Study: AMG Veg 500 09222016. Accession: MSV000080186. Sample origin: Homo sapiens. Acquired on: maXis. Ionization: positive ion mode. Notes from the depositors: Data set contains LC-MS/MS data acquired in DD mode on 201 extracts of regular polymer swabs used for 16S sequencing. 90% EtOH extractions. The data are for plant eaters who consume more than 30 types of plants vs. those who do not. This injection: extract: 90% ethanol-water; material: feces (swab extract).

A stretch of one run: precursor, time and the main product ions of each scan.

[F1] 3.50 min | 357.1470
HIGH | 357.1481
MID | 91.0530 314.1807 332.1958 355.2568
LOW | 85.1022 131.0818 141.0156 240.2049 243.1215 267.1750 315.1838 321.2443 333.2022

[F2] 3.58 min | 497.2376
HIGH | 495.2565 497.2354
MID | 119.0832 133.0996 175.1471 317.1712 333.1655 435.2374 437.2113 495.1259
LOW | 79.0559 85.0658 121.1011 147.1178

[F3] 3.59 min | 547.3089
HIGH | 547.3096
MID | 545.3646
LOW | 83.0881 130.0727 133.0664 145.1013 265.2163 289.2229 311.0785 357.1413 485.6794 501.3135 502.3039 517.6582

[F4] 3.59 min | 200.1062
HIGH | 200.1040
MID | 105.0423 106.0654 106.1171 108.0454 109.0525 116.9710 185.0821

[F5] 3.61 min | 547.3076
HIGH | 545.3665 547.3061
LOW | 95.0851 133.0863 151.0775 171.1357 177.1423 309.1087 369.2522 401.1687 403.1999 503.3177 504.3235 545.2322

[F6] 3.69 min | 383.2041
HIGH | 383.2016
MID | 166.0927 173.1297 185.1222 245.2007 318.2566 323.1778 381.3058
LOW | 81.0686 95.0475 117.0577 133.0815 217.9633 347.6777

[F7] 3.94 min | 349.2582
HIGH | 199.1686
MID | 92.9987 151.1581 173.1206 200.1753 347.2455
LOW | 81.0666 107.0746 124.0752 159.1035 268.1956 289.1973 303.7163 347.1595

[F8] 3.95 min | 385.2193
HIGH | 385.2197
LOW | 177.1652 187.0559 188.0626 199.1784 203.1755 285.2555 342.0175 342.2216 343.2088 344.2099 360.2324 365.0450 383.1590

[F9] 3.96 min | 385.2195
HIGH | 385.2194
MID | 360.2310
LOW | 109.1018 123.1207 133.0995 181.1230 182.1611 187.0592 199.0565 216.0607 263.1982 310.0669 342.2306 359.2244

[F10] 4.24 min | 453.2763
HIGH | 227.1992 453.2759
MID | 89.0594 133.0856 228.2028
LOW | 87.0434 95.0859 177.1110 450.2673 450.7685 451.2668

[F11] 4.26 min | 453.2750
HIGH | 227.1998 453.2758
MID | 89.0591 133.0857
LOW | 87.0430 95.0842 163.0275 177.1114 183.1760 228.2030 313.2727 450.2637 450.7687 451.2649

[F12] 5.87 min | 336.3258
HIGH | 224.1762 336.3246
MID | 150.1235 152.1384 194.1231 195.1300 225.1801
